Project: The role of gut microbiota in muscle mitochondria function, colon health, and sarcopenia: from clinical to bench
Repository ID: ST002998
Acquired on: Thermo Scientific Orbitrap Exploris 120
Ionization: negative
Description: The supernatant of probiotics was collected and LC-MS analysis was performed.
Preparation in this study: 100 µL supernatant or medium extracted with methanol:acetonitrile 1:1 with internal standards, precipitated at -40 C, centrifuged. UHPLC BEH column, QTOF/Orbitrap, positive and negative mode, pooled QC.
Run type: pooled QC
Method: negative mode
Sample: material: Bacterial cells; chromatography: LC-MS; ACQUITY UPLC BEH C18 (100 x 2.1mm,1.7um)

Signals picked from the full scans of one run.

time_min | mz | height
3.27 | 269.6 | 1.1e5
3.28 | 171.1 | 2.2e6
3.28 | 598.3 | 1.0e6
3.28 | 279.1 | 2.7e5
3.29 | 127.1 | 2.3e5
3.30 | 429.2 | 1.0e6
3.30 | 225.1 | 8.1e5
3.30 | 457.3 | 6.8e5
3.30 | 795.5 | 6.6e5
3.30 | 404.2 | 4.0e5
3.30 | 448.2 | 3.1e5
3.30 | 319.1 | 2.0e5
3.30 | 684.4 | 1.9e5
3.30 | 530.3 | 1.3e5
3.30 | 332.1 | 1.0e5
3.30 | 362.1 | 1.0e5
3.30 | 134.0 | 9.9e4
3.30 | 743.4 | 9.3e4
3.30 | 605.3 | 9.3e4
3.31 | 314.1 | 2.4e6
3.31 | 415.2 | 2.2e6
3.31 | 793.4 | 1.7e6
3.31 | 396.7 | 1.4e6
3.31 | 274.1 | 1.3e6
3.31 | 296.0 | 1.0e6
3.31 | 516.2 | 8.3e5
3.31 | 241.1 | 7.5e5
3.31 | 513.2 | 6.0e5
3.31 | 522.2 | 4.3e5
3.31 | 156.1 | 4.0e5
3.31 | 192.0 | 4.0e5
3.31 | 597.3 | 3.4e5
3.31 | 346.1 | 3.0e5
3.31 | 320.1 | 2.9e5
3.31 | 391.2 | 2.5e5
3.31 | 340.1 | 2.3e5
3.31 | 454.2 | 2.1e5
3.31 | 438.2 | 2.0e5
3.31 | 571.3 | 1.9e5
3.31 | 773.4 | 1.8e5
3.31 | 834.4 | 1.7e5
3.31 | 238.1 | 1.7e5
3.31 | 321.1 | 1.6e5
3.31 | 208.1 | 1.5e5
3.31 | 677.3 | 1.2e5
3.31 | 240.1 | 1.1e5
3.31 | 433.2 | 1.1e5
3.31 | 866.4 | 9.9e4
3.32 | 357.2 | 7.5e5
3.32 | 523.2 | 5.8e5
3.32 | 226.1 | 3.7e5
3.32 | 535.2 | 2.2e5
3.32 | 449.2 | 1.8e5
3.32 | 651.4 | 1.5e5
3.32 | 269.2 | 1.3e5
3.32 | 691.4 | 1.1e5
3.34 | 269.2 | 1.1e5
3.35 | 288.1 | 1.2e6
3.35 | 280.1 | 1.2e6
3.35 | 323.1 | 3.0e5
3.36 | 230.1 | 2.2e6
3.36 | 586.3 | 2.0e6
3.36 | 301.1 | 1.9e6
3.36 | 401.2 | 1.9e6
3.36 | 406.2 | 1.7e6
3.36 | 273.1 | 1.4e6
3.36 | 289.1 | 1.1e6
3.36 | 415.2 | 1.0e6
3.36 | 709.4 | 8.7e5
3.36 | 431.2 | 7.4e5
3.36 | 329.1 | 6.8e5
3.36 | 472.2 | 6.3e5
3.36 | 191.1 | 5.9e5
3.36 | 317.1 | 5.2e5
3.36 | 276.1 | 5.1e5
3.36 | 642.3 | 4.8e5
3.36 | 430.2 | 4.3e5
3.36 | 736.4 | 4.3e5
3.36 | 459.2 | 3.3e5
3.36 | 737.4 | 3.3e5
3.36 | 308.1 | 3.0e5
3.36 | 624.3 | 2.9e5
3.36 | 384.2 | 2.6e5
3.36 | 362.1 | 2.5e5
3.36 | 220.1 | 2.3e5
3.36 | 762.4 | 2.2e5
3.36 | 560.2 | 2.0e5
3.36 | 761.9 | 1.9e5
3.36 | 617.3 | 1.9e5
3.36 | 532.2 | 1.7e5
3.36 | 570.3 | 1.3e5
3.36 | 636.3 | 1.3e5
3.36 | 511.8 | 1.1e5
3.36 | 109.0 | 1.1e5
3.37 | 128.0 | 2.6e6
3.37 | 543.3 | 2.1e6
3.37 | 764.9 | 1.6e6
3.37 | 201.1 | 1.6e6
3.37 | 765.4 | 1.5e6
3.37 | 316.1 | 1.1e6
3.37 | 267.1 | 8.7e5
3.37 | 545.2 | 8.7e5
3.37 | 278.1 | 8.4e5
3.37 | 365.1 | 7.6e5
3.37 | 709.9 | 6.3e5
3.37 | 442.2 | 4.6e5
3.37 | 104.0 | 3.9e5
3.37 | 312.1 | 3.5e5
3.37 | 480.2 | 3.5e5
3.37 | 441.2 | 2.8e5
3.37 | 80.9 | 2.6e5
3.37 | 174.1 | 2.3e5
3.37 | 380.2 | 2.3e5
3.37 | 217.1 | 2.0e5
3.37 | 600.3 | 1.6e5
3.37 | 369.1 | 1.4e5
3.37 | 383.1 | 1.1e5
3.37 | 394.2 | 1.1e5
3.38 | 255.2 | 7.3e5
3.38 | 327.1 | 6.8e5
3.38 | 251.1 | 6.0e5
3.38 | 444.2 | 5.6e5
3.38 | 707.3 | 5.3e5
3.38 | 641.8 | 4.8e5
3.38 | 187.1 | 3.9e5
3.38 | 320.2 | 3.4e5
3.38 | 436.2 | 2.8e5
3.38 | 91.0 | 2.5e5
3.38 | 448.2 | 2.5e5
3.38 | 573.8 | 2.1e5
3.38 | 559.2 | 1.9e5
3.38 | 1034.1 | 1.8e5
3.38 | 468.3 | 1.6e5
3.38 | 557.3 | 1.4e5
3.38 | 754.4 | 1.4e5
3.38 | 525.2 | 1.3e5
3.39 | 246.1 | 1.9e6
3.39 | 227.1 | 1.8e6
3.39 | 225.1 | 1.8e6
3.39 | 293.1 | 1.0e6
3.39 | 660.3 | 1.0e6
3.39 | 679.3 | 8.6e5
3.39 | 235.1 | 6.5e5
3.39 | 313.1 | 5.1e5
3.39 | 85.0 | 4.4e5
3.39 | 318.2 | 4.1e5
3.39 | 366.1 | 3.2e5
3.39 | 324.1 | 3.1e5
3.39 | 97.0 | 2.7e5
3.39 | 751.9 | 2.4e5
3.39 | 209.1 | 2.1e5
3.39 | 325.1 | 1.7e5
3.39 | 569.3 | 1.6e5
3.39 | 577.2 | 1.3e5
3.39 | 461.2 | 1.2e5
3.39 | 566.2 | 1.0e5
3.40 | 507.1 | 2.4e6
3.40 | 796.3 | 1.3e6
3.40 | 589.1 | 1.1e6
3.40 | 279.1 | 5.7e5
3.41 | 556.1 | 2.1e6
3.41 | 538.1 | 1.2e6
3.41 | 339.1 | 5.4e5
3.42 | 990.1 | 2.4e6
3.42 | 257.1 | 2.3e6
3.42 | 604.0 | 1.8e6
3.42 | 1096.0 | 1.5e6
3.42 | 1125.1 | 1.2e6
3.42 | 73.6 | 1.1e6
3.42 | 1072.1 | 1.0e6
3.42 | 198.1 | 9.4e5
3.42 | 153.0 | 8.6e5
3.42 | 864.5 | 8.5e5
3.42 | 999.5 | 7.8e5
3.42 | 671.5 | 7.5e5
3.42 | 987.5 | 6.9e5
3.42 | 956.0 | 6.1e5
3.42 | 934.6 | 6.0e5
3.42 | 82.0 | 4.9e5
3.44 | 1043.1 | 2.3e6
3.44 | 1014.0 | 1.9e6
3.44 | 1009.0 | 1.5e6
3.44 | 809.0 | 1.3e6
3.44 | 1149.0 | 1.3e6
3.44 | 920.1 | 1.3e6
3.44 | 782.5 | 1.2e6
3.44 | 891.0 | 1.2e6
3.44 | 905.5 | 1.1e6
3.44 | 973.0 | 9.9e5
3.44 | 876.5 | 9.6e5
3.44 | 704.3 | 9.5e5
3.44 | 712.5 | 9.0e5
3.44 | 753.5 | 8.1e5
3.44 | 373.0 | 7.4e5
3.44 | 932.5 | 6.9e5
3.44 | 958.5 | 6.8e5
3.44 | 838.0 | 6.8e5
3.44 | 1038.0 | 6.4e5
3.44 | 865.0 | 5.7e5
3.44 | 1120.0 | 5.2e5
